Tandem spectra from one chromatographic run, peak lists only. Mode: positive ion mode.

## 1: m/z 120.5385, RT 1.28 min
84.9664 0.217
88.0209 0.660
92.0198 0.381
97.0251 1.000
102.9718 0.505
104.0073 0.536
106.0326 0.660
109.0343 0.443
118.0318 0.587

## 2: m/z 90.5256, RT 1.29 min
78.9202 0.312
79.0171 0.350
88.0237 1.000

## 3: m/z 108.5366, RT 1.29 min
87.0035 1.000
96.0062 0.259
97.0238 0.811
97.1080 0.896

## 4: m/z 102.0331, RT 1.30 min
79.0173 1.000
79.0916 0.036
88.0227 0.674
88.8810 0.039
91.0326 0.166
93.0794 0.068
93.1274 0.113
97.0289 0.525
100.0346 0.042

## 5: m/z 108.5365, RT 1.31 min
78.0009 0.651
87.0035 0.968
91.9454 0.492
92.0560 0.778
97.0277 1.000

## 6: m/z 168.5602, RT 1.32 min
75.0064 0.273
84.9612 0.402
95.0831 0.470
96.9964 0.393
98.9564 0.402
118.9559 0.256
126.9822 0.436
132.9658 0.444
139.9795 1.000
143.0399 0.538
144.9624 0.342
146.0276 0.419
149.9384 0.444
149.9657 0.479
150.9627 0.239
151.0335 0.564
151.0799 0.444
151.9585 0.607

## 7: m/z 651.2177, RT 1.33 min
178.9974 0.274
186.1076 0.281
215.0197 0.281
290.0638 0.209
311.9781 0.294
316.1285 0.268
320.9009 0.288
330.8748 0.268
337.1023 1.000
337.1499 0.353
338.1136 0.562
339.1021 0.111
343.0051 0.320
351.1686 0.216
362.9194 0.366
366.1231 0.307
375.1523 0.183
375.1946 0.235
386.2895 0.261
397.2567 0.268
407.9878 0.405
424.1888 0.274
439.0457 0.405
444.1050 0.137
454.9170 0.359
461.4836 0.379
478.1691 0.268
521.9785 0.229
534.3699 0.418
565.8002 0.177
590.0794 0.177
594.0608 0.314
596.1755 0.196
597.0642 0.366
602.0394 0.190
602.1224 0.412

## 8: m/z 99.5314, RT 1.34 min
79.0191 0.442
80.0155 0.166
88.0241 1.000
91.0231 0.182
96.0101 0.326
97.0273 0.348
97.9926 0.276

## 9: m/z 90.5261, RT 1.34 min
79.0185 0.946
87.0039 0.490
88.0237 1.000

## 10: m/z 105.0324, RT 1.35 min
87.9594 0.443
88.0246 0.629
88.0694 0.093
105.0322 1.000

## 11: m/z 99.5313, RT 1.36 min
87.0033 0.472
88.0238 1.000
97.0278 0.431
97.9091 0.118
97.9897 0.042
98.0252 0.333

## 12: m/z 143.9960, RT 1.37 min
84.0398 0.342
84.9598 0.646
84.9737 0.305
97.9563 0.256
104.0357 0.335
107.0875 0.293
109.0219 0.244
115.9630 0.348
115.9951 0.281
120.1058 0.030
123.9690 0.384
125.9868 1.000
126.0966 0.274
127.0427 0.226
133.9765 0.469
135.0071 0.256
143.9976 0.542

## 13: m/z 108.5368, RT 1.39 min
79.0174 0.677
86.0032 0.594
87.0036 0.708
97.0290 1.000
106.0326 0.510
106.9909 0.562

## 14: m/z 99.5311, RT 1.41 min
79.0156 0.521
80.9806 0.445
88.0224 1.000
91.0175 0.462
97.0286 0.328

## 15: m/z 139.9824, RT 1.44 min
80.9484 0.099
82.0263 0.392
84.9609 0.161
95.0870 0.142
97.0626 0.201
102.9678 0.123
115.9673 0.114
116.9698 0.157
118.0447 0.120
119.0578 0.216
121.9742 0.148
126.0475 0.157
126.9598 0.145
127.0562 0.148
134.9748 0.099
139.9818 1.000

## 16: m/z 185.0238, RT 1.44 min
97.9661 0.515
101.9555 0.644
114.9610 0.295
117.9806 0.379
118.9993 0.341
125.1006 0.273
125.9846 0.424
131.0857 0.356
131.9795 0.568
134.0363 0.341
138.1204 0.379
141.9601 0.455
143.9617 0.318
143.9963 1.000
144.9964 0.235
145.0180 0.295
145.9244 0.273
148.9420 0.303
151.9855 0.424
152.0566 0.394
159.9679 0.424
160.9652 0.333
161.9859 0.508
162.0070 0.379
163.0047 0.318
163.0301 0.447
164.0471 0.432
166.0983 0.333
166.9758 0.265
167.0786 0.402
167.9715 0.356
173.0808 0.409
177.9828 0.318
181.9514 0.280

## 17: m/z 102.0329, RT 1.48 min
74.9737 0.052
79.0167 0.471
82.0234 0.090
84.9591 0.063
85.0250 0.099
86.0308 0.083
88.0231 1.000
89.0247 0.102
90.0074 0.033
91.0250 0.083
91.9473 0.039
97.0274 0.334
97.8835 0.046
99.9041 0.041
100.0154 0.117
100.0373 0.096

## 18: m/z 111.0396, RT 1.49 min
79.0147 0.309
80.8715 0.119
87.0054 0.088
88.0230 0.794
97.0279 1.000
99.0119 0.351
100.0322 0.356
102.0358 0.180
106.0367 0.294
109.0260 0.191
109.0414 0.191
111.0365 0.335

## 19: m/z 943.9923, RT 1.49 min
161.0030 0.345
358.6559 0.090
440.0336 0.305
440.4799 0.105
448.4900 0.230
519.7914 0.175
519.8276 0.120
586.9396 0.175
656.6312 0.230
659.9367 0.240
682.9385 0.285
694.3016 0.190
713.8574 0.110
717.8311 0.325
734.2073 0.190
740.9568 0.275
754.5865 0.055
771.4077 0.200
780.6180 0.260
785.8483 0.185
805.8150 0.150
822.9152 0.315
826.9868 0.195
841.1000 0.225
874.9754 0.215
921.9917 0.180
941.2892 0.210
943.9876 1.000

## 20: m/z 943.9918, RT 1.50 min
414.4510 0.161
427.5042 0.138
462.0266 0.153
501.9389 0.126
527.8687 0.073
575.1174 0.142
613.5732 0.146
624.7736 0.138
654.9465 0.180
660.5247 0.161
661.0153 0.046
671.4017 0.146
675.6792 0.157
705.4052 0.146
708.0532 0.165
740.9519 0.184
742.4626 0.146
746.5910 0.199
778.4537 0.199
789.9117 0.046
795.5767 0.096
800.1536 0.134
805.0201 0.245
812.6818 0.146
821.0690 0.149
845.5463 0.176
848.8506 0.042
851.4360 0.149
851.4999 0.065
869.4507 0.192
899.2543 0.050
902.0408 0.088
923.6714 0.134
928.0332 0.046
943.9922 1.000

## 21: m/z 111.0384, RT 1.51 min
79.0196 1.000
87.0036 0.579
88.0231 0.763
90.0074 0.960
96.0063 0.881
97.0311 0.750
97.9249 0.184
99.0143 0.776
102.0318 0.987
107.0258 0.066
108.1001 0.382
111.0407 0.842

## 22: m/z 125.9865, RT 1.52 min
84.9591 1.000
95.0521 0.500
98.9566 0.312
100.0235 0.391
102.9799 0.508
109.0323 0.344
111.9939 0.383
114.0293 0.555
116.9694 0.531
122.0397 0.508
125.9899 0.492

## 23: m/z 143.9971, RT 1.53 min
84.9599 1.000
85.1113 0.130
97.0983 0.261
99.0416 0.267
111.0344 0.124
125.9672 0.143
125.9839 0.478
127.0395 0.379
127.0729 0.323
133.0370 0.298
136.9477 0.279
143.9976 0.354

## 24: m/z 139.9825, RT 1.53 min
80.9484 0.143
82.0274 0.135
84.9591 0.146
97.0337 0.186
97.9583 0.096
98.9533 0.117
98.9811 0.154
102.9779 0.096
113.9720 0.088
116.9649 0.247
120.9770 0.117
121.9716 0.106
126.9621 0.133
127.0518 0.151
129.0089 0.127
129.0338 0.196
129.0518 0.135
130.0158 0.202
138.0434 0.135
139.9814 1.000

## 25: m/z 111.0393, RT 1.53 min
77.9957 0.520
82.0217 0.425
87.0073 0.496
88.0209 0.496
97.0282 0.583
100.0175 0.402
100.0334 1.000
101.0681 0.205
107.0238 0.575
111.0407 0.480

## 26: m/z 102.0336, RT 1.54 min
78.9803 0.133
79.0172 0.856
84.9591 0.140
85.8797 0.046
88.0227 1.000
91.0289 0.066
97.0278 0.294
97.1062 0.034
100.0285 0.106

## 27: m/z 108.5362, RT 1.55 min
76.9980 0.181
87.0054 0.833
97.0356 0.931
97.9898 0.611
104.0378 1.000

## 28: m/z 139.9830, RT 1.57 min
82.0244 0.465
88.0229 0.188
97.9878 0.269
98.9563 0.257
98.9724 0.188
105.0318 0.282
106.0429 0.106
113.9635 0.220
116.0016 0.212
116.9641 0.935
117.0274 0.167
117.9649 0.224
121.9695 0.286
124.9917 0.127
126.9671 0.220
127.0473 0.065
127.1168 0.065
129.1626 0.057
129.9841 0.188
132.0184 0.196
138.0574 0.196
139.9838 1.000

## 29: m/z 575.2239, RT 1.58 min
105.0339 0.409
195.0965 0.291
233.0772 0.245
250.9357 0.373
257.1274 0.318
261.0284 0.300
261.1046 0.573
271.1302 0.391
281.0436 0.364
291.0333 0.309
294.3326 0.354
319.1904 0.354
331.0523 0.400
337.1070 1.000
338.1000 0.345
350.9864 0.500
365.1448 0.655
365.1844 0.345
366.1260 0.491
366.1528 0.309
368.1348 0.318
373.0568 0.491
389.7480 0.245
408.8319 0.455
421.0584 0.518
428.9030 0.436
458.3587 0.336
477.1919 0.318
483.0468 0.300
484.1573 0.373
493.1361 0.446
494.7533 0.291
525.8470 0.446
537.2974 0.209
554.4421 0.364
555.8099 0.300

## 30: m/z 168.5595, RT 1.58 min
79.0563 0.724
84.9591 0.391
95.0890 0.425
97.0337 0.574
98.9506 0.379
109.0365 0.517
109.0656 0.574
112.9512 0.460
121.9343 0.667
121.9749 0.563
126.9577 0.276
127.9813 0.621
129.9025 0.632
134.1077 0.506
139.9791 0.632
140.0361 1.000
144.9678 0.471
146.0254 0.471
147.1495 0.161
148.1957 0.322
149.9653 0.506
152.0444 0.551
152.1989 0.184
158.2001 0.551
162.0012 0.529
165.9652 0.632
166.0574 0.460

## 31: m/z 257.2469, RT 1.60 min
76.0398 0.081
90.0641 0.693
105.0339 0.661
111.0848 0.613
117.0920 0.564
125.0896 0.677
137.1316 0.839
164.0768 0.839
164.9628 0.823
167.1430 0.855
204.9998 1.000
217.0451 0.661
239.1474 0.774
241.1008 0.758
248.1281 0.903

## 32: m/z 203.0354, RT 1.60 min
84.9555 0.485
97.1003 0.475
123.0412 0.327
130.0907 0.574
131.0085 0.366
133.9789 0.723
144.0001 1.000
144.9966 0.535
145.9270 0.327
151.1461 0.495
159.9655 0.356
161.0032 0.287
162.0077 0.555
163.0051 0.475
170.0161 0.475
170.0783 0.614
178.9770 0.525
180.0179 0.376
187.0067 0.416
192.9918 0.406
193.0194 0.218
194.9772 0.584
195.9584 0.465
203.0347 0.416

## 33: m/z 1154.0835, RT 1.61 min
233.0797 1.000
233.9036 0.088
234.0842 0.092
235.1276 0.046
238.1186 0.046
286.8260 0.065
420.0475 0.063
421.9933 0.057
423.4077 0.046
425.1768 0.086
433.0431 0.094
480.7034 0.052
489.1664 0.111
497.9073 0.096
571.3904 0.057
605.7632 0.105
620.6065 0.073
696.8351 0.057
716.6872 0.075
739.6108 0.055
839.3894 0.076
842.4797 0.096
904.0726 0.105
913.5245 0.078
923.0014 0.076
943.9888 0.069
951.9218 0.084
991.1094 0.078
994.0283 0.161
1005.9675 0.048
1027.6748 0.084
1036.3419 0.128
1055.9420 0.076
1060.3851 0.048
1075.0543 0.090
1151.9081 0.048

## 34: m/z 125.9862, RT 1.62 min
84.0435 0.369
84.9603 1.000
97.9938 0.227
104.0277 0.364
107.9535 0.375
109.1051 0.381

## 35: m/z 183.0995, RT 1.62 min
81.0701 0.210
90.9474 0.256
97.9678 0.631
99.9599 0.295
101.9495 0.233
109.1009 0.392
116.9866 0.040
123.0809 0.256
123.9647 0.182
124.0378 0.097
125.0585 0.176
131.9705 0.324
135.9120 0.210
136.9594 0.256
137.0431 0.108
137.1013 0.216
140.9647 0.312
141.9599 0.864
143.1661 0.051
143.9689 0.199
143.9969 0.415
155.0996 0.284
157.9701 0.261
159.9702 0.744
162.0087 0.205
164.0829 0.341
165.0853 0.176
166.0984 0.330
166.1805 0.114
167.0196 0.392
167.1018 0.341
174.9667 0.290
181.0142 0.335
183.1023 1.000

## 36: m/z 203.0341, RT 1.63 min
91.0555 0.356
97.9879 0.452
123.9670 0.433
128.0195 0.567
130.0907 0.529
143.8640 0.606
143.9969 1.000
144.1049 0.375
153.0537 0.519
155.1070 0.490
158.0101 0.471
158.9587 0.423
162.0064 0.404
166.9579 0.423
173.0496 0.615
184.1412 0.490
186.9496 0.279
188.0685 0.077
189.0213 0.183
189.1033 0.096
194.8384 0.414
198.1436 0.673
199.0683 0.596

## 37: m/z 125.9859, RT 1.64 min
79.0545 1.000
84.9587 0.801
101.9937 0.427
102.9739 0.206
111.0324 0.252
120.9768 0.305

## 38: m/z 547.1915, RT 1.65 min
115.9588 0.206
133.9719 0.261
232.0736 0.161
240.9154 0.156
268.0551 0.271
282.8430 0.261
309.0390 0.246
310.9362 0.286
329.0116 0.166
334.1088 0.216
337.1009 1.000
337.1538 0.156
337.1940 0.201
338.1056 0.206
340.1173 0.191
382.0306 0.156
395.9465 0.251
411.9614 0.166
412.7043 0.317
431.9388 0.181
435.0974 0.156
443.4939 0.352
446.7489 0.151
449.2612 0.166
451.4298 0.281
455.8465 0.226
472.8413 0.171
481.3223 0.196
489.2980 0.206
499.9365 0.211
503.9676 0.211
511.3050 0.171
519.0129 0.302
527.0021 0.322
527.1335 0.166
537.4910 0.276

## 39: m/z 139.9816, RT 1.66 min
81.0714 0.318
81.1149 0.080
82.0271 0.065
97.0317 0.253
98.9566 0.111
116.9673 0.345
121.0315 0.207
121.9695 0.134
122.9882 0.184
123.0811 0.226
126.9599 0.172
129.0248 0.146
129.9456 0.130
130.8947 0.050
139.9822 1.000

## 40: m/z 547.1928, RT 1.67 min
105.0319 0.178
155.1021 0.133
202.8789 0.144
233.0766 0.156
266.9041 0.133
267.1542 0.204
296.9238 0.170
301.1319 0.163
302.0296 0.156
331.1030 0.141
333.2046 0.126
335.1745 0.144
337.1062 1.000
338.1104 0.292
339.1062 0.144
339.1684 0.141
366.8657 0.152
402.9799 0.156
414.8195 0.148
419.0781 0.122
430.9396 0.178
444.0092 0.167
453.9342 0.167
455.2822 0.174
461.9968 0.241
467.1348 0.137
482.4703 0.170
498.6882 0.230
502.8972 0.148
514.1729 0.141
521.4568 0.141
522.2380 0.174
526.5038 0.167
526.9979 0.163
533.4977 0.137
536.0724 0.182

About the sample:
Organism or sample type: Homo sapiens
Instrument: maXis (Bruker Daltonics maXis series)
Preparation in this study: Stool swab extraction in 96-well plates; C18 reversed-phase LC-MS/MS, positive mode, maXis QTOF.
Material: human stool
Data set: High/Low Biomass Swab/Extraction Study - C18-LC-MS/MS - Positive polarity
